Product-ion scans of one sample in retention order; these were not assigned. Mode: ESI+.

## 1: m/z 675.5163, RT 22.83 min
675.515 100.0
657.550 10.0
642.730 8.6
634.663 5.4
631.467 6.4
630.725 6.7
590.761 7.1
540.823 17.2
540.700 5.5
533.780 7.5
447.297 5.7
414.263 6.7
212.970 17.2
80.946 6.2

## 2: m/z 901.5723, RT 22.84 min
901.572 34.1
843.494 11.1
836.719 11.7
835.589 18.1
834.584 54.9
834.010 9.7
833.583 100.0
782.565 9.4
766.766 8.3
710.236 12.5
611.434 9.9
506.359 15.6
443.200 13.1
146.980 16.3

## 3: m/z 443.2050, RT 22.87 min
443.204 100.0
404.762 10.2
395.903 1.5
372.050 2.6
363.242 11.5
352.432 2.0
340.294 0.9
328.170 1.4
275.795 5.2
222.097 1.9
142.939 14.2
82.945 7.9
80.974 1.5
80.947 24.9

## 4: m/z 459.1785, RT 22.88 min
459.176 100.0
356.314 43.6
349.057 29.8
346.188 20.3
341.250 52.3
328.762 20.9
310.280 53.0
309.276 26.6
262.862 36.8
261.895 66.2
239.093 52.5
226.940 61.4
226.886 23.7
90.974 74.0

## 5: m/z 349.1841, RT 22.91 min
349.182 100.0
319.218 2.8
288.327 1.6
287.868 0.9
287.817 8.0
264.038 3.6
261.917 11.1
160.123 0.8
158.109 1.2
158.058 18.2
90.976 11.5
82.944 25.0

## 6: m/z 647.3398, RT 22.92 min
647.341 100.0
570.680 7.3
569.241 7.8
562.650 7.5
521.816 5.9
513.741 5.2
496.152 9.0
493.028 8.7
472.889 4.2
448.376 10.9
399.092 7.8
378.261 5.1
288.921 6.0
259.940 4.1

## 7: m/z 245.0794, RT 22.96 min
225.156 11.4
202.956 64.7
176.962 25.3
175.097 21.8
174.792 17.7
172.938 100.0
164.959 53.2
157.896 20.5
138.161 10.9
137.057 63.4
136.063 92.6
111.997 33.0
111.892 61.5
84.959 60.0

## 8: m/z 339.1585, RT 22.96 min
314.337 38.1
229.039 7.0
228.997 67.2
199.062 3.2
199.030 11.5
198.993 77.8
145.015 10.2
136.124 3.4
136.097 6.8
136.063 100.0
84.970 3.2
84.958 12.6
84.089 15.4

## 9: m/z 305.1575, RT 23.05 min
305.158 100.0
202.882 1.1
202.835 13.5
201.864 6.2
172.861 1.3
170.052 2.8
159.875 5.0
158.910 3.8
124.875 12.8
123.020 1.2
122.972 26.8
113.977 16.7
85.010 1.4
84.998 3.8

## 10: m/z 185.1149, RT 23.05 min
124.956 18.0
123.967 57.0
117.853 9.1
115.070 11.1
101.963 32.8
100.959 70.2
99.968 64.5
98.960 63.9
97.955 7.5
96.962 76.9
86.942 31.8
84.960 100.0
74.096 39.4
67.936 19.5

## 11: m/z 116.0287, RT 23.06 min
77.036 71.6
76.961 3.7
76.926 59.9
74.954 6.2
74.930 100.0
73.039 22.4
60.987 43.3

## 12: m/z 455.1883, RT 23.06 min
455.188 100.0
402.776 14.0
402.203 7.8
375.787 13.4
375.170 12.0
345.723 10.4
312.835 13.0
306.837 6.2
297.827 9.6
259.965 18.8
238.864 24.4
195.101 6.1
150.939 36.1
81.106 3.5

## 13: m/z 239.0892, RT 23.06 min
231.860 41.4
221.120 4.7
221.076 49.6
210.265 4.7
162.019 4.4
161.979 59.6
133.946 9.4
126.972 71.5
125.879 14.7
84.960 50.1
65.086 3.5
65.060 11.4
65.039 100.0
62.929 15.8

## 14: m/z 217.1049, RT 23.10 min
217.106 76.8
178.960 59.7
177.861 35.5
176.958 60.5
162.946 47.1
160.953 35.2
137.817 15.9
136.932 38.7
128.872 100.0
113.964 41.0
87.960 24.2
87.101 40.2
80.943 16.1
72.080 49.1

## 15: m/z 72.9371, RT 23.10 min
68.420 21.2
61.001 100.0

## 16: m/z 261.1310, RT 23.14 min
261.131 100.0
201.876 8.9
174.905 14.5
172.860 13.5
151.921 12.8
149.134 12.0
148.926 8.3
118.919 12.1
114.963 15.5
113.071 8.5
111.870 10.8
109.059 9.2
102.946 19.5
72.080 11.2

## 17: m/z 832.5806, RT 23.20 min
817.706 31.0
802.336 16.0
798.478 39.0
773.493 63.0
755.077 38.2
731.522 34.4
721.837 40.6
706.888 51.0
705.572 47.9
667.671 54.7
653.607 100.0
629.705 12.5
605.852 19.1
98.039 13.7

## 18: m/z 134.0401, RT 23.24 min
117.043 3.1
116.995 35.1
104.008 26.2
94.064 26.3
92.932 26.9
88.014 64.8
75.009 3.9
67.936 42.0
64.928 15.5
62.982 100.0
60.987 16.6

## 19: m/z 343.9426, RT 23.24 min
304.984 19.2
302.786 94.1
290.031 20.1
282.845 75.4
258.897 100.0
255.290 16.4
244.828 39.5
242.836 18.1
178.072 91.2
149.062 62.1
136.061 49.5
135.049 31.5
104.105 42.4
81.878 55.2

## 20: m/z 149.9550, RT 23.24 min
121.086 38.3
96.998 7.6
96.960 90.8
93.068 5.6
79.012 32.3
72.936 27.4
69.025 5.1
69.017 4.0
68.982 100.0
68.936 23.8
67.019 39.5
66.016 20.2
64.929 6.4
60.987 23.8

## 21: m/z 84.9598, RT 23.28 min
84.957 39.4
74.963 44.1
71.929 69.7
68.941 89.0
61.927 100.0

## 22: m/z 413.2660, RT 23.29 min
413.269 34.4
369.807 40.7
361.775 41.1
353.781 100.0
353.364 63.6
313.762 41.5
307.762 59.6
304.759 32.9
302.767 39.6
301.756 30.5
300.738 52.9
202.989 55.4
137.981 33.4
136.062 57.3

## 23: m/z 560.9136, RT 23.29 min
560.908 50.0
505.825 52.0
495.709 100.0
470.836 52.8
447.949 19.9
404.494 38.5
390.181 31.4
304.870 67.4
208.147 18.8
148.061 45.8
137.087 38.3
136.064 65.5
135.094 38.0
131.926 30.7

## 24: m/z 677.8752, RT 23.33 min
645.843 52.2
629.825 13.7
624.581 24.6
599.350 100.0
585.832 14.7
583.618 22.9
583.572 95.0
581.787 9.4
574.599 37.9
470.744 38.1
437.118 15.8
411.331 31.2
136.062 55.2
128.094 20.7

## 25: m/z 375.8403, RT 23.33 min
343.849 7.1
343.788 100.0
342.753 8.2
317.785 76.8
289.861 58.1
288.791 23.0
273.842 22.8
198.126 4.8
198.067 63.0
169.086 13.6
161.998 51.9
136.059 50.3
84.078 56.4
82.943 68.7

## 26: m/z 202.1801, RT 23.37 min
202.178 100.0
181.893 6.8
156.869 8.7
114.968 17.7
114.954 30.4
111.891 23.0
97.943 26.3
96.969 6.0
96.959 12.2
93.972 58.2
88.981 26.9
86.094 32.0
84.959 73.4
82.944 27.5

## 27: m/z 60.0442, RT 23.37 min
60.082 6.4
60.045 100.0

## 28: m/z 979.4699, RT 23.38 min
961.449 85.2
935.711 14.4
917.178 17.9
903.176 12.5
902.865 13.7
902.582 44.1
902.270 28.0
896.444 15.8
894.478 15.1
818.908 19.0
359.965 83.9
251.986 36.3
234.821 29.6
113.026 100.0

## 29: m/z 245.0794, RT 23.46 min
211.858 38.9
203.981 2.7
203.937 50.8
184.210 4.7
184.134 100.0
182.920 3.8
182.856 68.5
177.066 31.2
159.855 62.7
130.841 4.3
130.823 10.0
125.830 6.3
109.920 3.3
109.875 35.9

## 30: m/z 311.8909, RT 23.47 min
304.795 34.5
282.796 40.4
254.308 40.4
252.906 100.0
251.901 55.0
250.093 17.9
237.048 16.3
217.880 54.2
206.903 46.9
189.869 58.2
164.876 42.6
136.061 96.5
119.036 85.7
84.959 52.1

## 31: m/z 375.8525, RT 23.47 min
362.216 68.7
345.001 60.3
320.313 39.2
314.773 67.7
288.301 42.6
256.788 47.1
255.828 75.4
239.859 38.1
230.064 38.1
227.798 65.1
181.066 46.6
136.060 100.0
127.880 42.4
92.899 62.4

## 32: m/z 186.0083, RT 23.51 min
143.896 8.9
136.870 6.0
126.969 8.8
125.094 4.9
124.966 7.8
114.972 8.4
102.969 7.4
101.010 4.0
100.960 12.5
99.957 7.0
96.961 100.0
85.946 6.6
73.944 12.5
68.962 9.4

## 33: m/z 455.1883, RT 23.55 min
455.186 65.1
438.954 15.4
405.720 21.8
379.744 19.0
367.801 50.6
362.793 29.0
352.720 57.0
342.834 28.8
306.771 100.0
233.876 26.7
214.927 19.8
152.057 34.8
112.052 76.2
84.958 82.7

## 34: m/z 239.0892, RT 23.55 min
198.109 12.3
157.947 6.1
157.889 100.0
153.921 13.3
151.905 37.7
119.084 30.6
118.895 32.5
113.963 31.4
86.974 72.4
84.930 9.7

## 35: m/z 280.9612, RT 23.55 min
274.839 51.7
263.867 23.5
263.761 17.7
214.942 15.5
190.986 15.1
178.071 100.0
176.055 10.3
150.871 13.1
136.063 65.4
135.054 21.9
122.981 18.3
115.950 24.7
96.938 41.7
84.959 40.2

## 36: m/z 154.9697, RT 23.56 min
118.921 18.2
116.979 33.5
106.951 29.3
94.985 5.1
94.966 22.1
92.967 15.0
88.981 8.5
86.018 12.7
74.928 38.0
73.023 3.0
72.986 100.0
72.937 7.8
71.929 42.2
68.942 15.4

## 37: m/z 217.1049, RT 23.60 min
217.105 46.6
198.932 22.5
162.130 6.3
162.109 17.0
136.930 100.0
132.913 13.0
131.902 11.5
118.918 17.4
113.963 11.6
111.867 17.9
96.960 22.7
96.114 3.9
96.088 22.7
84.960 27.7

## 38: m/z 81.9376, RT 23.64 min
81.937 100.0
74.900 4.3
73.094 1.2
60.968 0.8

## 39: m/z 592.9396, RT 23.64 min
575.614 83.0
560.909 63.4
554.108 56.3
545.099 94.3
537.614 62.4
491.045 49.5
463.947 56.9
428.868 45.0
344.955 52.2
231.075 52.1
178.071 60.3
136.058 71.5
112.052 45.6
84.958 100.0

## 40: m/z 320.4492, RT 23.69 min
288.805 22.6
286.782 18.4
281.866 17.1
263.882 38.8
257.855 31.0
249.980 21.8
241.826 32.0
238.826 19.3
233.832 20.2
207.845 15.8
177.063 100.0
148.063 50.0
143.858 32.9
86.898 22.9

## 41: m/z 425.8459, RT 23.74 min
417.220 42.8
382.250 6.5
375.894 48.1
373.787 6.8
367.821 20.9
356.768 21.0
329.832 16.1
313.171 6.7
312.839 8.1
312.374 5.7
295.773 18.7
267.847 31.0
254.152 8.0
136.062 100.0

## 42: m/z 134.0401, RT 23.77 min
118.921 6.5
94.936 2.8
94.897 69.3
93.900 77.5
93.049 4.3
93.032 5.6
92.992 100.0
92.899 32.3
90.997 23.5
88.013 76.6
75.037 2.8
75.001 57.6
64.927 63.0
60.985 29.4

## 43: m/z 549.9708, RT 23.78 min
531.962 55.9
474.663 38.4
471.278 19.6
451.990 58.2
404.217 17.1
253.035 18.3
185.882 20.0
156.888 68.8
151.047 49.6
137.063 37.5
136.063 82.3
108.041 100.0
97.027 56.2
83.066 26.1

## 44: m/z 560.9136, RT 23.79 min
524.696 48.2
509.853 15.2
494.180 69.9
489.269 100.0
472.892 55.4
465.735 26.1
457.347 31.5
428.867 18.3
408.928 53.1
379.789 63.7
339.825 27.1
249.077 67.3
155.935 64.2
136.062 56.4

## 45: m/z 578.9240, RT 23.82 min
563.349 8.6
560.911 37.8
551.951 9.9
551.709 22.5
495.270 9.7
475.752 6.2
451.778 6.3
416.669 12.9
384.732 13.3
337.965 7.7
137.068 18.6
136.073 57.6
136.061 100.0
84.958 59.1

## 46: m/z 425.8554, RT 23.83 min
407.715 100.0
365.800 40.2
351.256 85.2
348.088 21.2
348.068 60.0
343.806 34.4
329.042 27.9
326.965 23.2
322.786 88.4
303.150 18.5
294.759 71.8
285.827 66.3
136.062 57.0
74.930 32.1

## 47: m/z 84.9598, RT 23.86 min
84.960 100.0
81.212 4.3
81.188 49.3
70.941 56.7
67.933 45.4

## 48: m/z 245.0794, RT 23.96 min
231.288 4.5
230.152 5.8
230.096 5.7
230.066 5.3
229.888 11.0
222.841 24.1
202.935 38.2
199.888 50.1
171.937 4.1
171.878 100.0
157.104 7.5
157.037 19.5
126.059 3.0
113.907 25.5

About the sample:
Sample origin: Homo sapiens
MS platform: 6540 Q-TOF LC/MS
Study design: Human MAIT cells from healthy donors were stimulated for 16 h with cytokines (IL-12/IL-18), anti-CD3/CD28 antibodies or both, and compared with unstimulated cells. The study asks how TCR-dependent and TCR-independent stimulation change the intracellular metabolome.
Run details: material: MAIT cells (CD161+ TCR Va7.2+), intracellular extract; time: 16 h; treatment: anti-CD3/CD28 antibodies
Project: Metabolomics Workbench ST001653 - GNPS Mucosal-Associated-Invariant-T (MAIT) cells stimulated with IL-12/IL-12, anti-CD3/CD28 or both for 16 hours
